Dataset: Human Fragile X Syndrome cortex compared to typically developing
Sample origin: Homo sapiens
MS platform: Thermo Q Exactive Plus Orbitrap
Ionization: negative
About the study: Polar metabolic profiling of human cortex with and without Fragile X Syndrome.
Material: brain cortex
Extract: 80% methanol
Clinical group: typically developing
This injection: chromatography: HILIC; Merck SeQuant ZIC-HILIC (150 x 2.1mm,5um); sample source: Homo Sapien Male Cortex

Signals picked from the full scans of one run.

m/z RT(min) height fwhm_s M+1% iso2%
213.142 5.28 4.3e4 6 - -
252.965 5.28 4.0e4 16 - -
294.049 5.28 4.0e4 19 - -
255.100 5.28 3.2e4 4 - -
515.079 5.28 3.2e4 20 - -
225.099 5.28 3.0e4 21 - -
89.050 5.31 3.2e5 7 - -
329.037 5.31 2.8e5 14 9 3
192.001 5.31 1.1e5 24 - -
144.044 5.31 9.9e4 8 - -
162.022 5.31 9.9e4 16 - -
297.055 5.31 6.8e4 17 - -
135.081 5.31 6.2e4 18 - -
213.186 5.31 5.8e4 195 - -
187.123 5.31 5.7e4 6 - -
348.953 5.31 5.2e4 20 - -
77.968 5.31 4.4e4 16 - -
317.125 5.31 3.6e4 9 - -
237.005 5.31 3.5e4 14 - -
347.123 5.31 3.2e4 23 - -
496.168 5.31 3.7e4 20 - -
287.990 5.33 2.3e5 16 - -
328.040 5.33 9.1e4 11 - -
315.101 5.33 7.1e4 18 - -
424.134 5.33 6.8e4 10 - -
146.081 5.33 6.7e4 6 - -
504.140 5.33 4.9e4 20 - -
446.129 5.33 4.8e4 10 - -
226.968 5.33 4.7e4 14 - -
232.028 5.33 4.3e4 4 - -
344.183 5.33 3.7e4 27 - -
227.092 5.33 3.4e4 4 - -
345.178 5.33 3.1e4 18 - -
304.152 5.33 3.0e4 57 - -
318.131 5.33 3.0e4 27 - -
187.032 5.35 2.9e5 7 - -
227.086 5.35 2.0e5 20 - -
271.975 5.35 1.6e5 18 31 -
131.083 5.35 1.1e5 17 - -
289.986 5.35 1.1e5 11 - -
132.090 5.35 9.9e4 24 - -
147.066 5.35 8.5e4 8 - -
186.958 5.35 8.2e4 13 - -
187.026 5.35 7.6e4 10 - -
204.106 5.35 7.4e4 28 - -
201.041 5.35 6.7e4 18 - -
244.120 5.35 2.9e4 4 - -
320.044 5.36 6.7e4 6 - -
114.023 5.38 1.0e5 18 - -
272.973 5.38 9.8e4 23 - -
154.061 5.38 7.7e4 26 - -
231.068 5.38 4.2e4 4 - -
247.045 5.38 4.1e4 20 - -
220.146 5.38 3.9e4 4 - -
324.093 5.38 3.2e4 8 - -
381.203 5.38 3.1e4 4 - -
446.116 5.38 3.0e4 4 - -
222.113 5.38 3.0e4 4 - -
956.916 5.40 1.7e5 13 - -
375.104 5.40 1.4e5 14 - -
219.087 5.40 1.0e5 16 - -
270.079 5.40 9.2e4 18 28 -
917.480 5.40 8.9e4 10 - -
97.149 5.40 8.2e4 11 - -
126.030 5.40 6.9e4 23 - -
290.983 5.40 5.9e4 11 - -
288.108 5.40 5.3e4 11 11 -
285.207 5.40 3.5e4 4 - -
288.096 5.40 3.3e4 14 - -
270.252 5.40 3.1e4 30 - -
417.128 5.40 4.5e4 13 - -
227.080 5.42 3.6e4 6 - -
293.066 5.42 3.0e4 3 - -
333.281 5.42 3.0e4 4 - -
208.072 5.45 3.4e5 31 18 -
145.051 5.45 2.0e5 17 - -
286.056 5.45 1.6e5 8 8 -
257.089 5.45 1.4e5 14 - -
163.061 5.45 1.2e5 17 - -
186.036 5.45 9.5e4 13 - -
150.066 5.45 9.2e4 6 - -
386.132 5.45 7.6e4 13 - -
475.180 5.45 5.3e4 7 - -
233.191 5.45 4.6e4 4 - -
261.079 5.45 4.2e4 4 - -
255.223 5.45 4.1e4 6 - -
199.097 5.45 3.7e4 7 - -
90.008 5.47 2.4e5 120 - -
196.072 5.47 1.3e5 31 - -
84.044 5.47 1.2e5 17 - -
129.018 5.47 9.9e4 6 - -
237.088 5.47 9.2e4 11 - -
301.121 5.47 8.7e4 24 - -
136.050 5.47 8.6e4 6 - -
355.107 5.47 5.7e4 13 - -
225.089 5.47 5.3e4 4 - -
322.041 5.47 5.2e4 10 - -
229.083 5.47 4.7e4 10 - -
242.104 5.47 4.5e4 4 - -
228.088 5.47 3.6e4 4 - -
686.143 5.47 3.2e4 11 - -
302.001 5.47 3.2e4 10 - -
425.094 5.47 4.3e4 11 17 -
727.938 5.49 6.0e4 14 - -
72.992 5.49 5.6e4 10 - -
161.045 5.49 5.1e4 7 - -
255.244 5.49 3.3e4 8 - -
372.189 5.49 3.1e4 4 - -
457.156 5.49 3.1e4 10 - -
201.057 5.52 2.7e5 10 - -
222.011 5.52 2.6e5 4 - -
298.990 5.52 2.5e5 4 - -
188.048 5.52 2.5e5 16 - -
133.030 5.52 1.2e5 8 - -
925.718 5.52 1.1e5 14 - -
233.084 5.52 7.5e4 35 - -
917.481 5.52 7.1e4 6 151 -
372.105 5.52 5.9e4 14 - -
151.039 5.52 4.7e4 9 - -
950.968 5.52 4.6e4 9 - -
220.146 5.52 4.5e4 4 - -
365.091 5.52 3.6e4 13 - -
184.097 5.54 3.5e5 23 - -
916.899 5.54 9.6e4 16 - -
112.984 5.54 7.5e4 106 - -
857.849 5.54 6.8e4 18 - -
166.050 5.54 5.0e4 7 - -
168.049 5.54 4.6e4 6 - -
368.108 5.55 4.2e4 21 - -
915.863 5.56 3.6e5 13 - -
89.032 5.56 3.6e5 6 - -
279.060 5.56 7.0e4 26 - -
110.999 5.56 6.5e4 42 - -
274.074 5.56 4.5e4 13 - -
182.988 5.56 3.3e4 31 - -
130.093 5.56 3.2e4 6 - -
105.437 5.59 7.5e4 7 - -
77.968 5.59 3.3e4 6 - -
91.099 5.61 3.1e5 9 - -
128.029 5.61 1.3e5 7 - -
247.063 5.61 1.3e5 11 8 -
130.081 5.61 8.9e4 6 - -
916.862 5.61 7.8e4 11 - -
91.210 5.61 5.7e4 6 - -
239.065 5.61 5.1e4 22 - -
151.006 5.61 4.6e4 19 - -
246.067 5.61 3.7e4 11 - -
856.854 5.61 3.6e4 13 - -
115.075 5.64 2.3e5 73 - -
745.838 5.64 6.5e4 20 - -
128.070 5.64 4.4e4 20 - -
165.040 5.64 4.3e4 11 - -
185.100 5.64 3.6e4 7 - -
257.078 5.64 2.9e4 5 - -
107.035 5.66 1.9e5 7 - -
132.055 5.66 1.5e5 9 - -
150.016 5.66 1.5e5 29 - -
145.051 5.66 8.5e4 6 - -
157.051 5.66 6.6e4 7 - -
164.082 5.66 6.2e4 14 - -
418.098 5.66 5.2e4 21 33 -
790.934 5.66 4.2e4 9 - -
124.039 5.66 3.6e4 11 - -
103.058 5.66 3.5e4 10 - -
169.085 5.66 3.2e4 10 - -
247.093 5.66 5.1e4 34 7 -
130.081 5.68 8.9e4 13 - -
756.973 5.68 6.0e4 14 - -
218.080 5.68 5.5e4 17 - -
138.019 5.68 4.2e4 151 - -
165.990 5.68 3.1e4 11 - -
98.098 5.71 2.8e5 9 - -
128.029 5.71 1.6e5 16 - -
130.091 5.71 7.9e4 6 - -
894.914 5.71 3.7e4 29 - -
213.143 5.71 3.0e4 53 - -
91.097 5.73 1.8e5 9 - -
105.437 5.73 9.6e4 9 - -
230.114 5.73 8.4e4 44 - -
219.087 5.73 7.2e4 17 - -
126.900 5.73 5.3e4 11 - -
649.951 5.73 5.2e4 26 24 -
918.485 5.73 5.0e4 7 - -
149.044 5.73 4.4e4 13 - -
147.065 5.73 4.1e4 9 - -
267.059 5.73 3.6e4 20 - -
122.032 5.73 3.1e4 7 - -
237.092 5.74 6.7e4 17 - -
178.071 5.76 1.4e5 19 - -
289.056 5.76 7.2e4 25 - -
128.081 5.76 5.6e4 16 - -
164.115 5.76 4.4e4 114 - -
267.062 5.76 3.5e4 9 - -
917.852 5.76 2.9e4 11 - -
98.098 5.78 3.2e5 6 - -
322.114 5.78 9.4e4 28 - -
98.097 5.78 9.1e4 11 - -
932.500 5.78 5.1e4 16 - -
98.210 5.80 7.8e4 13 - -
396.116 5.80 6.9e4 20 - -
177.059 5.80 4.3e4 20 - -
186.114 5.80 4.0e4 53 - -
135.044 5.80 3.3e4 17 - -
950.924 5.83 1.8e5 30 - -
119.034 5.83 1.5e5 24 - -
130.092 5.83 7.4e4 9 - -
693.977 5.83 5.9e4 44 - -
129.031 5.85 1.0e5 26 - -
128.041 5.85 7.7e4 17 - -
144.029 5.85 5.6e4 7 - -
245.078 5.85 5.6e4 30 7 -
128.081 5.85 5.1e4 9 - -
909.906 5.85 3.2e4 9 - -
89.021 5.87 2.0e5 6 - -
936.953 5.87 1.1e5 17 - -
97.988 5.87 5.5e4 14 - -
996.938 5.87 5.1e4 20 - -
246.109 5.87 4.3e4 15 - -
121.028 5.90 2.9e5 16 - -
107.035 5.90 2.7e5 7 - -
109.039 5.90 2.4e5 7 - -
132.056 5.90 2.1e5 9 - -
83.024 5.90 1.8e5 6 - -
145.051 5.90 1.6e5 6 - -
91.029 5.90 1.1e5 6 - -
89.031 5.90 1.0e5 4 - -
136.051 5.90 8.8e4 6 - -
134.035 5.90 8.7e4 9 - -
120.056 5.90 8.2e4 14 - -
100.039 5.90 7.7e4 21 - -
131.035 5.90 7.3e4 6 - -
105.045 5.90 6.6e4 9 - -
157.051 5.90 6.6e4 7 - -
150.066 5.90 6.4e4 9 - -
133.051 5.90 6.3e4 6 - -
82.040 5.90 6.0e4 14 - -
124.050 5.90 5.5e4 6 - -
186.078 5.90 5.4e4 4 - -
81.044 5.90 4.3e4 10 - -
203.092 5.90 4.1e4 6 - -
199.133 5.90 3.0e4 40 - -
142.997 5.92 1.6e5 9 - -
149.045 5.92 8.4e4 23 - -
126.900 5.92 7.2e4 9 - -
128.042 5.92 4.1e4 7 - -
702.832 5.92 3.9e4 23 - -
199.097 5.92 3.9e4 16 - -
128.024 5.92 3.8e4 17 - -
166.065 5.92 3.2e4 43 - -
130.093 5.92 3.0e4 13 - -
215.128 5.92 3.0e4 7 - -
247.063 5.93 1.1e5 6 - -
232.924 5.93 3.8e4 6 - -
968.927 5.95 1.9e5 17 27 -
827.861 5.95 1.3e5 22 - -
880.891 5.95 1.2e5 32 - -
105.437 5.95 1.2e5 16 - -
893.912 5.95 1.2e5 44 - -
845.871 5.95 1.1e5 29 - -
204.971 5.95 4.1e4 32 - -
951.928 5.95 4.1e4 13 - -
135.944 5.95 3.6e4 56 - -
159.092 5.95 3.2e4 13 - -
91.210 5.97 2.0e5 17 - -
116.049 5.97 1.6e5 20 - -
249.055 5.97 1.4e5 21 - -
320.062 5.97 1.3e5 11 20 -
302.052 5.97 1.1e5 11 12 -
254.015 5.97 9.0e4 9 - -
142.065 5.97 6.6e4 17 - -
89.032 5.97 3.6e4 6 - -
204.079 5.97 3.2e4 16 - -
225.064 5.97 8.2e4 17 - -
97.988 5.99 6.0e4 17 - -
185.056 5.99 5.9e4 19 - -
203.072 5.99 3.3e4 6 - -
909.906 5.99 3.1e4 10 - -
229.048 6.02 4.1e4 14 - -
820.959 6.02 3.3e4 7 - -
143.107 6.04 2.4e5 32 - -
126.019 6.04 2.2e5 9 - -
91.210 6.04 2.1e5 13 - -
822.883 6.04 1.2e5 27 - -
856.854 6.04 1.1e5 19 - -
187.072 6.04 7.0e4 27 - -
979.958 6.04 3.0e4 13 - -
268.059 6.05 3.4e4 30 - -
857.851 6.07 1.7e5 19 - -
887.826 6.07 3.8e4 20 - -
964.912 6.09 2.9e5 14 30 -
841.856 6.09 2.5e5 42 23 -
159.077 6.09 1.1e5 23 - -
84.044 6.09 7.4e4 23 - -
144.029 6.11 3.1e5 10 10 -
966.928 6.11 2.9e5 17 31 -
129.018 6.11 1.9e5 14 - -
74.992 6.11 5.7e4 30 - -
905.837 6.11 4.8e4 20 - -
858.852 6.11 4.1e4 14 - -
198.027 6.11 3.9e4 32 - -
214.015 6.11 3.7e4 13 - -
130.092 6.11 3.0e4 7 - -
121.028 6.14 2.9e5 10 - -
82.028 6.14 1.7e5 29 - -
74.023 6.14 1.5e5 9 - -
155.082 6.14 1.3e5 23 - -
116.034 6.14 1.2e5 22 - -
359.099 6.14 1.1e5 19 27 -
147.048 6.14 7.4e4 20 - -
338.073 6.14 6.3e4 14 - -
213.078 6.14 6.1e4 155 - -
148.051 6.14 5.4e4 4 - -
86.023 6.14 3.6e4 33 - -
140.985 6.14 3.6e4 12 - -
137.071 6.14 3.5e4 16 - -
197.081 6.14 3.0e4 12 - -
384.061 6.16 2.8e5 36 14 5
336.058 6.16 5.7e4 12 - -
256.094 6.17 6.4e4 16 - -
177.033 6.19 4.4e4 29 - -
176.001 6.19 2.9e4 19 - -
83.024 6.21 1.3e5 10 - -
145.051 6.21 1.2e5 6 - -
157.051 6.21 5.4e4 10 - -
134.027 6.21 3.7e4 17 - -
148.062 6.21 3.0e4 17 - -
242.078 6.23 6.1e4 17 6 -
190.035 6.23 4.5e4 75 - -
105.099 6.26 1.1e5 17 - -
121.049 6.26 9.6e4 19 - -
153.091 6.26 4.3e4 137 - -
122.032 6.26 3.3e4 61 - -
949.792 6.26 3.2e4 12 - -
103.998 6.26 3.1e4 13 - -
932.501 6.26 3.0e4 20 - -
182.988 6.26 2.9e4 13 - -
203.067 6.28 7.6e4 22 - -
863.836 6.28 3.3e4 19 - -
121.028 6.31 3.0e5 16 - -
89.020 6.31 1.2e5 9 - -
117.055 6.31 7.0e4 94 - -
317.019 6.31 5.9e4 12 - -
346.082 6.31 5.1e4 12 - -
137.035 6.31 4.3e4 25 - -
88.996 6.31 4.3e4 9 - -
105.097 6.31 3.7e4 22 - -
89.030 6.31 3.5e4 7 - -
221.066 6.31 3.5e4 13 - -
210.077 6.31 3.0e4 10 - -
185.092 6.33 2.5e5 27 - -
79.956 6.33 1.2e5 16 - -
113.023 6.33 6.3e4 30 - -
185.021 6.33 5.1e4 17 - -
293.115 6.35 5.4e4 35 - -
185.042 6.35 3.9e4 12 - -
318.932 6.36 4.3e4 13 - -
158.045 6.38 3.1e5 20 8 -
106.980 6.38 9.8e4 17 - -
148.043 6.38 9.4e4 16 - -
148.051 6.38 6.0e4 14 - -
215.837 6.38 5.2e4 23 - -
81.044 6.38 3.8e4 9 - -
155.107 6.38 3.5e4 56 - -
347.995 6.38 3.2e4 10 - -
129.018 6.40 2.5e5 9 - -
143.107 6.40 2.4e5 27 - -
184.004 6.40 5.9e4 17 - -
125.990 6.40 3.8e4 17 - -
155.045 6.43 2.3e5 19 - -
244.065 6.43 8.6e4 18 - -
146.081 6.43 7.5e4 20 - -
96.044 6.43 5.8e4 25 - -
215.067 6.43 3.9e4 25 - -
180.033 6.43 3.6e4 12 - -
359.077 6.43 3.4e4 12 - -
413.124 6.43 1.4e5 32 - -
189.087 6.45 2.4e5 29 - -
164.064 6.45 9.3e4 17 - -
171.066 6.45 7.8e4 32 - -
223.028 6.45 6.6e4 16 - -
278.939 6.45 4.2e4 12 - -
93.008 6.45 3.3e4 10 - -
316.739 6.46 5.9e4 5 - -
270.976 6.46 3.2e4 6 - -
292.892 6.46 3.0e4 6 - -
90.008 6.48 1.4e5 145 - -
171.040 6.48 8.7e4 19 - -
228.993 6.48 4.8e4 32 - -
971.909 6.50 2.5e5 14 25 -
365.999 6.50 1.6e5 21 13 9
165.076 6.50 1.6e5 14 - -
277.025 6.50 1.2e5 10 3 -
194.029 6.50 1.1e5 43 - -
784.152 6.50 6.0e4 25 - -
385.075 6.50 4.4e4 13 - -
157.025 6.50 3.0e4 13 - -
426.119 6.52 1.1e5 16 - -
89.020 6.52 1.1e5 13 - -
113.034 6.52 4.9e4 62 - -
150.964 6.52 4.4e4 10 - -
